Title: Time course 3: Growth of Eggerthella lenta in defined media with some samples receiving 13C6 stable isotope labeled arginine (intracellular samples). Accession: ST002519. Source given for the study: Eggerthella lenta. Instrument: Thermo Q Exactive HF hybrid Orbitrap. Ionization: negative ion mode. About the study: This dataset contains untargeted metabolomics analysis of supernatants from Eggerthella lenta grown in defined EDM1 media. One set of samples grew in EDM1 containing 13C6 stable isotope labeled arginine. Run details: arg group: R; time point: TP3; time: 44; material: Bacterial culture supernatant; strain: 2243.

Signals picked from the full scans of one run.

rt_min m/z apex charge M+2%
8.88 299.9193 3.8e4 - -
8.88 459.0454 3.6e4 - -
8.88 161.0456 3.4e4 - -
8.88 231.8703 2.5e4 - -
8.88 147.9270 2.2e4 - -
8.88 187.8889 1.5e4 - -
8.88 249.9224 1.4e4 - -
8.88 100.9159 1.4e4 - -
8.89 455.1027 5.8e4 1 -
8.89 341.1094 3.3e4 - -
8.89 379.0828 2.7e4 - -
8.89 94.9807 1.5e4 - -
8.90 310.0636 6.0e4 1 -
8.90 378.0511 2.4e4 - -
8.90 362.0354 1.9e4 - -
8.90 143.9157 1.8e4 - -
8.90 159.9392 1.8e4 - -
8.90 115.9154 1.7e4 - -
8.90 113.0080 1.6e4 - -
8.92 130.0510 1.5e5 - -
8.92 102.0197 1.4e5 - -
8.92 177.9032 7.7e4 - -
8.92 163.8975 7.0e4 - -
8.92 167.9973 5.5e4 - -
8.92 223.9088 5.4e4 - -
8.92 115.9434 3.7e4 - -
8.92 388.0066 3.0e4 - -
8.92 171.9471 2.5e4 - -
8.92 172.0228 1.8e4 - -
8.92 285.9088 1.7e4 - -
8.92 146.9278 1.5e4 - -
8.92 222.0443 1.5e4 - -
8.92 128.0617 1.4e4 - -
8.93 300.0348 1.5e4 - -
8.93 189.0131 1.4e4 - -
8.95 135.8948 2.7e4 - -
8.95 165.8945 2.3e4 - -
8.95 316.9096 1.7e4 - -
8.97 192.9289 5.2e4 - -
8.97 273.8913 4.3e4 - -
8.97 118.9269 4.2e4 - -
8.97 134.8652 3.6e4 - -
8.97 146.9982 2.2e4 - -
8.97 148.9702 2.2e4 - -
8.97 170.8334 2.0e4 - -
8.97 140.9175 1.6e4 - -
8.97 132.9002 1.5e4 - -
8.98 117.9287 1.7e5 1 5
8.98 89.0245 1.6e5 - -
8.98 180.8998 2.4e4 - -
8.98 240.8711 1.4e4 - -
8.99 146.9325 2.1e4 - -
8.99 160.8421 1.7e4 - -
8.99 144.8908 1.6e4 - -
9.00 129.9758 1.2e5 - -
9.00 326.9036 3.4e4 - -
9.00 248.9607 3.1e4 - -
9.00 207.9187 3.1e4 - -
9.00 229.9011 3.0e4 - -
9.00 192.9002 2.3e4 - -
9.00 136.8630 1.9e4 - -
9.00 145.9269 1.6e4 - -
9.00 147.9631 1.4e4 - -
9.02 91.0003 2.0e4 - -
9.02 168.8364 1.3e4 - -
9.03 130.0510 1.4e5 - -
9.03 113.9263 1.2e5 - -
9.03 119.9470 5.9e4 - -
9.03 394.8913 1.7e4 - -
9.04 136.8917 6.7e4 - -
9.04 132.8679 5.8e4 - -
9.04 197.9633 5.4e4 - -
9.04 115.8989 3.2e4 - -
9.04 391.0165 3.0e4 - -
9.04 194.9245 2.3e4 - -
9.04 187.8612 1.9e4 - -
9.04 422.9543 1.8e4 - -
9.04 421.0062 1.5e4 - -
9.04 178.9033 1.4e4 - -
9.04 412.9987 1.4e4 - -
9.05 201.9063 5.6e4 - -
9.05 214.1311 4.1e4 - -
9.05 188.9334 2.1e4 - -
9.05 137.0357 1.9e4 - -
9.05 112.9632 1.5e4 - -
9.05 316.9482 1.4e4 - -
9.05 281.8726 1.3e4 - -
9.07 116.9306 1.8e4 - -
9.08 180.9731 3.2e4 - -
9.08 184.9160 2.5e4 - -
9.08 121.9441 2.2e4 - -
9.08 260.9165 1.8e4 - -
9.08 162.8392 1.7e4 - -
9.08 224.9088 1.5e4 - -
9.08 144.8930 1.3e4 - -
9.08 100.9159 1.3e4 - -
9.09 89.0245 1.8e5 - -
9.09 258.9161 4.9e4 - -
9.09 102.9569 3.3e4 - -
9.09 146.9992 2.4e4 - -
9.09 294.8313 1.6e4 - -
9.09 328.9042 1.3e4 - -
9.11 215.8769 7.5e4 - -
9.11 115.9439 3.6e4 - -
9.11 207.0512 1.6e4 - -
9.12 195.9059 3.7e4 - -
9.12 265.8512 1.7e4 - -
9.12 259.8166 1.6e4 - -
9.12 317.8306 1.5e4 - -
9.12 211.8856 1.4e4 - -
9.13 89.0245 1.8e5 - -
9.13 99.9259 1.6e5 - -
9.13 372.0309 1.4e5 1 -
9.13 130.0510 1.3e5 - -
9.13 160.9356 6.1e4 - -
9.13 449.9742 5.6e4 - -
9.13 448.0262 4.5e4 - -
9.13 174.9562 4.0e4 - -
9.13 255.8224 3.8e4 - -
9.13 440.0186 3.6e4 - -
9.13 470.0081 2.8e4 - -
9.13 207.9313 2.4e4 - -
9.13 199.8512 2.4e4 - -
9.13 119.9076 2.3e4 - -
9.13 471.9563 2.1e4 - -
9.13 435.0266 1.9e4 - -
9.13 335.8916 1.7e4 - -
9.13 115.9163 1.5e4 - -
9.14 214.8799 4.1e4 - -
9.14 257.8195 3.6e4 - -
9.14 171.9107 2.6e4 - -
9.14 491.9903 2.1e4 - -
9.14 315.8338 1.9e4 - -
9.14 221.9031 1.9e4 - -
9.14 332.8696 1.9e4 - -
9.14 275.8801 1.6e4 - -
9.14 225.8976 1.6e4 - -
9.14 216.8769 1.5e4 - -
9.14 219.8456 1.4e4 - -
9.16 116.9520 2.4e4 - -
9.16 115.9257 1.6e4 - -
9.16 267.8483 1.3e4 - -
9.17 78.9591 5.4e4 - -
9.17 90.9337 1.9e4 - -
9.18 264.8822 3.5e4 - -
9.18 232.9444 3.2e4 - -
9.18 61.9791 2.6e4 - -
9.18 116.9048 2.3e4 - -
9.18 254.9267 2.1e4 - -
9.18 236.8876 1.4e4 - -
9.20 164.9571 1.8e5 - -
9.20 216.8539 1.0e5 - -
9.20 161.9137 9.4e4 - -
9.20 181.9473 8.5e4 - -
9.20 336.8877 7.6e4 - -
9.20 316.8539 5.9e4 - -
9.20 132.0303 5.6e4 - -
9.20 179.8922 4.8e4 - -
9.20 284.9162 4.6e4 - -
9.20 272.0657 3.7e4 - -
9.20 186.9341 3.0e4 - -
9.20 155.8657 2.8e4 - -
9.20 217.8541 2.3e4 - -
9.20 215.8688 1.5e4 - -
9.21 229.9374 1.3e5 - -
9.21 296.8204 1.0e5 1 -
9.21 210.9627 7.4e4 - -
9.21 152.0024 6.9e4 - -
9.21 630.8188 5.9e4 - -
9.21 532.8420 5.8e4 - -
9.21 233.9361 5.0e4 - -
9.21 75.0088 4.8e4 - -
9.21 346.8430 4.3e4 - -
9.21 198.9180 3.2e4 - -
9.21 362.8758 3.1e4 - -
9.21 564.7790 3.1e4 - -
9.21 231.8660 3.0e4 - -
9.21 132.9463 1.6e4 - -
9.21 116.9969 1.4e4 - -
9.22 444.8202 1.1e5 - -
9.22 542.7971 7.8e4 - -
9.22 194.9367 6.4e4 - -
9.22 289.8694 4.1e4 - -
9.22 295.8721 2.7e4 - -
9.22 334.8801 2.3e4 - -
9.22 90.9863 1.9e4 - -
9.22 191.0198 1.7e4 - -
9.23 88.0405 4.4e4 - -
9.23 166.9752 2.3e4 - -
9.23 98.9491 1.9e4 - -
9.23 131.0350 1.8e4 - -
9.24 586.8550 1.5e5 - -
9.24 158.9254 1.0e5 - -
9.24 178.9402 6.1e4 - -
9.24 414.8464 5.6e4 - -
9.24 212.0199 1.7e4 - -
9.24 97.7274 1.7e4 - -
9.25 684.8323 5.7e4 - -
9.25 80.9634 4.4e4 - -
9.25 97.2391 4.0e4 - -
